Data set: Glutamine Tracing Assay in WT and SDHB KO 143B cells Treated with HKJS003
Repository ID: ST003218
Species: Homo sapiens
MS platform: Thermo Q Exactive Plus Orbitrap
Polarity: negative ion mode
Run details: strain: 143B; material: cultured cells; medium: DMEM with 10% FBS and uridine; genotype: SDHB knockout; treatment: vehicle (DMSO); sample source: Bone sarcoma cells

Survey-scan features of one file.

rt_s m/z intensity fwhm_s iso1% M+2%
375 216.089 3.4e5 19 - -
375 76.003 3.2e5 25 - -
375 116.024 3.2e5 20 - -
375 201.078 2.7e5 25 - -
375 185.082 2.5e5 53 - -
375 108.056 2.4e5 38 - -
375 97.039 2.4e5 48 - -
375 180.033 2.3e5 16 - -
375 117.020 2.3e5 10 - -
375 152.046 2.2e5 20 - -
375 96.055 2.2e5 48 - -
375 123.019 2.1e5 38 - -
375 139.050 2.0e5 20 - -
375 165.077 2.0e5 25 - -
375 150.030 1.9e5 53 - -
375 120.019 1.9e5 12 - -
375 188.057 1.8e5 36 - -
375 164.082 1.7e5 38 - -
375 174.078 1.7e5 20 - -
375 178.061 1.7e5 9 - -
375 199.062 1.6e5 9 - -
375 113.034 1.5e5 25 - -
375 176.082 1.4e5 9 - -
375 193.072 1.4e5 9 - -
375 104.024 1.2e5 36 - -
375 76.987 1.2e5 22 - -
375 100.998 1.2e5 9 - -
375 176.046 1.1e5 38 - -
375 137.046 1.0e5 19 - -
375 215.093 9.9e4 9 - -
375 154.061 9.6e4 94 - -
375 180.077 9.6e4 10 - -
375 94.040 9.0e4 12 - -
375 79.029 9.0e4 38 - -
375 84.019 8.9e4 19 - -
375 220.084 8.5e4 9 - -
375 155.045 8.0e4 41 - -
375 207.088 6.9e4 15 - -
375 119.034 6.7e4 25 - -
375 178.902 6.6e4 30 - -
375 180.041 6.5e4 12 - -
375 94.992 6.0e4 32 - -
375 258.100 5.6e4 19 - -
377 200.094 2.3e5 36 - -
377 138.030 1.9e5 39 - -
377 115.014 1.7e5 23 - -
377 191.093 1.6e5 46 - -
377 205.073 1.4e5 32 - -
377 203.057 1.3e5 10 - -
377 135.019 1.2e5 22 - -
377 281.116 9.9e4 15 - -
377 194.939 9.8e4 46 - -
377 190.062 9.7e4 9 - -
377 117.045 9.7e4 17 - -
377 106.036 8.3e4 6 - -
377 149.035 8.2e4 19 - -
377 212.057 8.2e4 7 - -
377 72.992 7.1e4 26 - -
377 189.089 6.9e4 9 - -
377 182.056 6.9e4 29 - -
377 192.077 6.8e4 9 - -
377 215.068 6.6e4 13 - -
377 214.109 6.4e4 9 - -
377 192.052 6.0e4 13 - -
377 198.954 5.9e4 30 - -
377 99.044 5.0e4 12 - -
377 282.111 6.7e4 20 - -
378 228.089 2.1e5 15 - -
378 153.030 1.6e5 36 - -
378 206.046 8.9e4 45 - -
378 267.100 8.6e4 12 - -
378 222.078 6.7e4 19 - -
378 226.109 5.9e4 13 - -
378 253.121 5.7e4 12 - -
378 173.118 5.7e4 14 - -
378 231.100 5.0e4 13 - -
380 146.081 1.5e5 17 - -
380 188.939 6.8e4 33 - -
380 159.102 5.9e4 10 - -
380 200.173 5.1e4 14 - -
381 213.149 5.3e4 7 - -
383 113.060 7.2e4 38 - -
383 94.982 6.6e4 6 - -
383 137.071 6.1e4 6 - -
384 139.975 7.8e4 59 - -
384 204.913 6.5e4 26 - -
384 233.078 5.7e4 17 - -
384 181.051 5.5e4 7 - -
386 117.020 1.4e5 9 - -
386 283.079 1.2e5 27 - -
386 150.001 5.4e4 7 - -
387 169.086 5.9e4 13 - -
387 165.019 5.0e4 16 - -
389 152.995 1.7e5 16 - -
389 96.976 1.6e5 164 - -
389 116.066 1.3e5 12 - -
389 156.063 8.5e4 13 - -
389 297.071 8.0e4 12 - -
389 256.059 6.7e4 17 - -
389 206.163 5.4e4 16 - -
390 122.966 1.1e5 45 - -
391 168.041 7.4e4 17 - -
393 290.037 1.1e5 13 - -
393 141.030 9.8e4 23 - -
393 262.029 8.1e4 13 - -
393 139.014 7.9e4 13 - -
393 190.062 7.5e4 17 - -
393 197.058 7.5e4 9 - -
393 84.019 7.0e4 16 - -
393 174.030 5.4e4 16 - -
393 72.992 5.2e4 12 - -
393 174.061 5.0e4 9 - -
393 151.070 4.9e4 9 - -
393 255.133 2.2e5 13 - -
394 156.056 1.9e5 26 - -
394 229.084 1.3e5 9 - -
394 188.094 1.3e5 24 - -
394 182.046 1.3e5 14 - -
394 107.037 1.2e5 10 - -
394 172.051 1.0e5 17 - -
394 172.070 1.0e5 24 - -
394 217.073 9.8e4 20 - -
394 201.049 9.4e4 16 - -
394 147.055 7.6e4 17 - -
394 197.083 7.5e4 24 - -
394 134.972 7.1e4 23 - -
394 121.059 7.1e4 20 - -
394 119.043 6.9e4 13 - -
394 174.041 6.3e4 12 - -
394 182.056 6.2e4 13 - -
394 106.043 6.0e4 6 - -
394 259.095 5.8e4 13 - -
394 159.102 5.4e4 20 - -
394 192.077 5.3e4 26 - -
394 164.065 5.0e4 19 - -
396 173.957 1.2e5 71 - -
396 116.067 1.2e5 12 - -
396 185.046 1.2e5 24 - -
396 219.088 8.5e4 17 - -
396 118.003 8.3e4 13 - -
396 215.068 5.1e4 6 - -
397 117.020 2.5e5 12 - -
397 89.013 1.9e5 24 - -
397 132.039 1.3e5 17 - -
397 76.987 1.2e5 13 - -
397 100.003 1.2e5 72 - -
397 176.057 1.1e5 24 - -
397 116.077 9.7e4 12 - -
397 108.044 9.6e4 144 - -
397 115.029 9.6e4 24 - -
397 158.054 9.4e4 14 - -
397 109.003 8.4e4 12 - -
397 144.019 7.3e4 14 - -
397 100.998 7.1e4 16 - -
397 131.043 6.7e4 24 - -
397 96.044 6.5e4 13 - -
397 123.038 6.5e4 6 - -
397 258.182 5.7e4 23 - -
397 149.082 5.7e4 7 - -
397 133.065 5.6e4 23 - -
397 180.041 5.4e4 7 - -
399 154.946 3.6e5 77 - -
399 282.085 1.4e5 12 - -
399 199.133 7.1e4 114 - -
399 92.032 6.5e4 14 - -
400 116.075 8.1e4 6 - -
400 348.006 5.9e4 7 - -
401 323.987 5.1e4 7 - -
403 101.060 3.6e5 148 - -
403 308.013 1.5e5 10 - -
403 258.921 6.7e4 78 - -
403 145.086 6.2e4 10 - -
403 220.084 5.5e4 8 - -
404 170.046 1.1e5 19 - -
404 189.041 7.5e4 13 - -
404 94.992 7.4e4 39 - -
404 131.060 5.7e4 6 - -
404 199.098 5.6e4 7 - -
404 278.116 5.2e4 10 - -
406 206.067 2.6e5 22 - -
406 91.039 7.0e4 62 - -
406 105.018 6.3e4 22 - -
406 132.087 5.9e4 14 - -
407 137.986 1.3e5 37 - -
409 115.052 3.9e5 14 12 17
409 117.065 2.8e5 14 - -
409 118.062 2.3e5 14 - -
409 103.998 9.4e4 120 - -
409 789.235 8.3e4 11 - -
409 207.012 6.3e4 27 - -
409 152.001 6.1e4 36 - -
409 198.954 5.5e4 14 - -
409 406.108 9.4e4 17 - -
409 406.903 9.1e4 19 - -
410 163.039 3.0e5 16 - -
410 421.079 1.5e5 18 - -
410 212.057 1.2e5 17 - -
410 134.060 1.1e5 16 - -
410 135.011 7.8e4 17 - -
410 514.225 6.9e4 20 - -
410 147.055 5.7e4 6 - -
410 156.066 5.7e4 6 - -
410 196.028 5.6e4 10 - -
410 155.045 5.6e4 13 - -
410 220.101 5.0e4 4 - -
410 599.133 4.9e4 10 - -
410 594.211 1.0e5 16 32 -
410 564.184 8.5e4 12 38 15
412 391.155 3.8e5 16 20 -
412 168.077 2.6e5 17 - -
412 170.996 2.4e5 30 - -
412 187.108 2.1e5 13 - -
412 119.049 1.9e5 14 - -
412 361.141 1.5e5 10 21 -
412 150.055 1.5e5 14 - -
412 181.063 1.5e5 14 - -
412 117.020 1.1e5 7 - -
412 608.162 1.0e5 16 - -
412 238.025 8.2e4 16 - -
412 107.049 6.0e4 22 - -
412 332.136 5.5e4 13 - -
412 259.130 8.1e4 13 - -
413 151.060 3.7e5 14 - -
413 180.073 1.4e5 13 - -
413 602.154 1.1e5 11 27 -
413 336.899 9.4e4 17 - -
413 248.054 9.0e4 22 - -
413 140.071 8.7e4 102 - -
413 432.009 7.0e4 16 17 -
413 165.019 6.7e4 30 - -
413 199.133 6.5e4 39 - -
413 528.241 6.2e4 17 - -
413 219.088 6.2e4 16 - -
413 76.987 5.7e4 9 - -
413 222.044 8.6e4 16 - -
414 180.058 1.9e5 14 - -
414 218.022 1.4e5 24 - -
414 300.026 9.3e4 18 - -
414 356.028 8.8e4 14 - -
414 142.050 7.7e4 35 - -
414 300.040 6.0e4 29 - -
414 333.013 5.7e4 10 - -
414 145.086 5.3e4 25 - -
414 245.043 5.3e4 16 - -
414 106.036 4.9e4 6 - -
415 410.162 5.2e4 27 22 -
416 117.019 1.0e5 6 - -
416 175.072 7.0e4 12 - -
416 153.091 6.4e4 36 - -
416 173.118 6.2e4 23 - -
416 198.954 5.7e4 20 - -
417 283.069 9.9e4 16 - -
417 427.087 9.2e4 23 - -
417 97.028 5.3e4 16 - -
417 158.081 5.1e4 7 - -
418 396.146 5.6e4 27 17 -
419 308.013 1.3e5 13 17 -
419 203.051 1.2e5 24 - -
419 151.039 7.4e4 58 - -
419 260.039 5.1e4 10 - -
419 133.065 4.9e4 17 - -
419 242.041 3.1e5 27 9 -
420 174.954 7.8e4 65 - -
420 228.099 7.4e4 14 - -
420 159.102 4.9e4 20 - -
422 126.055 7.8e4 71 - -
422 258.015 6.5e4 11 - -
422 206.163 5.7e4 30 - -
422 169.123 5.5e4 14 - -
423 117.020 1.3e5 6 - -
423 107.037 1.0e5 6 - -
423 137.046 7.0e4 17 - -
423 90.932 5.8e4 12 - -
423 99.044 5.7e4 30 - -
423 97.003 5.6e4 9 - -
425 162.959 1.7e5 13 - -
425 360.131 7.8e4 11 - -
425 147.055 5.7e4 6 - -
425 122.071 4.9e4 10 - -
426 122.966 8.7e4 13 - -
426 206.046 5.1e4 13 - -
427 74.992 9.2e4 87 - -
427 228.932 7.6e4 13 - -
427 113.060 6.4e4 39 - -
427 168.049 5.1e4 10 - -
429 491.233 7.7e4 9 17 -
429 505.249 5.2e4 13 21 -
430 158.046 2.7e5 19 - -
430 117.020 2.3e5 6 - -
430 94.003 2.0e5 10 - -
430 147.030 1.8e5 12 - -
430 115.014 1.5e5 16 - -
430 153.016 1.4e5 10 - -
430 135.019 1.3e5 19 - -
430 220.007 1.1e5 18 - -
430 104.024 1.1e5 12 - -
430 182.046 1.1e5 17 - -
430 162.040 9.0e4 14 - -
430 185.046 8.8e4 17 - -
430 218.068 8.8e4 23 - -
430 203.057 8.7e4 26 - -
430 149.054 8.0e4 22 - -
430 172.070 7.9e4 29 - -
430 194.939 7.5e4 14 - -
430 201.089 7.3e4 12 - -
430 197.083 7.0e4 30 - -
430 84.019 7.0e4 14 - -
430 369.099 6.8e4 12 - -
430 132.029 6.5e4 6 - -
430 106.036 6.4e4 13 - -
430 155.045 6.2e4 14 - -
430 72.992 6.1e4 17 - -
430 215.068 6.1e4 7 - -
430 84.027 6.0e4 13 - -
430 315.094 6.0e4 13 - -
430 129.029 6.0e4 7 - -
430 168.041 5.8e4 10 - -
430 126.019 5.8e4 27 - -
430 131.043 5.4e4 9 - -
430 176.093 5.1e4 12 - -
430 256.085 5.0e4 22 - -
432 113.023 3.7e5 22 - -
432 215.093 1.1e5 17 - -
432 170.046 8.9e4 27 - -
432 139.014 6.7e4 22 - -
432 119.043 6.4e4 19 - -
432 95.060 6.4e4 19 - -
432 199.098 6.0e4 16 - -
432 96.044 5.9e4 13 - -
432 155.070 5.5e4 36 - -
432 93.045 5.4e4 10 - -
432 229.073 5.3e4 6 - -
432 226.085 5.0e4 6 - -
432 403.556 5.0e4 13 - -
433 71.013 3.1e5 19 - -
433 85.028 2.4e5 369 - -
433 83.013 6.3e4 27 - -
433 256.059 5.9e4 16 - -
433 255.822 7.9e4 6 - -
435 117.019 1.8e5 4 - -
435 99.008 7.0e4 27 - -
435 119.946 5.3e4 19 - -
435 130.050 4.9e4 7 - -
435 259.816 4.9e4 6 - -
435 257.819 1.0e5 6 - -
436 366.109 3.5e5 14 - -
436 368.109 2.0e5 13 - -
436 107.037 1.3e5 7 - -
436 155.035 1.2e5 19 - -
436 199.062 1.0e5 33 - -
436 137.046 9.3e4 10 - -
436 151.062 8.9e4 6 - -
436 221.997 7.8e4 9 - -
436 189.041 7.1e4 14 - -
436 128.971 6.4e4 7 - -
436 160.070 6.1e4 10 - -
436 217.073 5.6e4 7 - -
436 106.044 5.1e4 7 - -
436 322.083 1.7e5 11 - -
438 125.023 6.0e4 17 - -
439 171.831 9.8e4 19 - -
439 293.011 7.1e4 10 - -
439 224.980 7.1e4 9 - -
439 180.989 6.0e4 6 - -
439 383.115 5.8e4 17 - -
439 136.862 5.5e4 7 - -
439 335.050 6.8e4 9 - -
440 161.045 3.6e5 20 - -
440 240.089 3.0e5 9 - -
440 169.833 2.3e5 14 - -
440 165.005 8.2e4 6 - -
440 140.071 7.8e4 25 - -
440 151.039 7.5e4 6 - -
440 144.110 5.1e4 9 - -
440 308.055 5.1e4 9 - -
442 173.092 2.8e5 17 - -
442 102.055 2.2e5 29 - -
442 166.012 1.6e5 12 - -
442 143.034 1.6e5 17 - -
442 117.068 1.4e5 10 - -
442 290.089 1.3e5 9 8 -
442 168.018 1.3e5 6 - -
442 170.832 9.0e4 14 - -
442 248.945 6.1e4 4 - -
442 470.083 7.1e4 7 - -
443 305.045 2.4e5 13 12 -
443 310.062 2.2e5 12 - -
443 239.004 1.3e5 12 - -
443 471.080 1.2e5 7 25 -
443 144.029 1.0e5 7 - -
443 135.894 1.0e5 23 - -
443 191.019 9.7e4 17 - -
443 205.052 8.5e4 7 - -
443 284.033 7.6e4 9 - -
443 209.787 7.5e4 7 - -
443 252.884 6.0e4 7 - -
443 364.954 5.2e4 7 - -
443 417.180 4.9e4 17 - -
443 165.019 4.9e4 13 - -
444 378.098 2.4e5 8 12 -
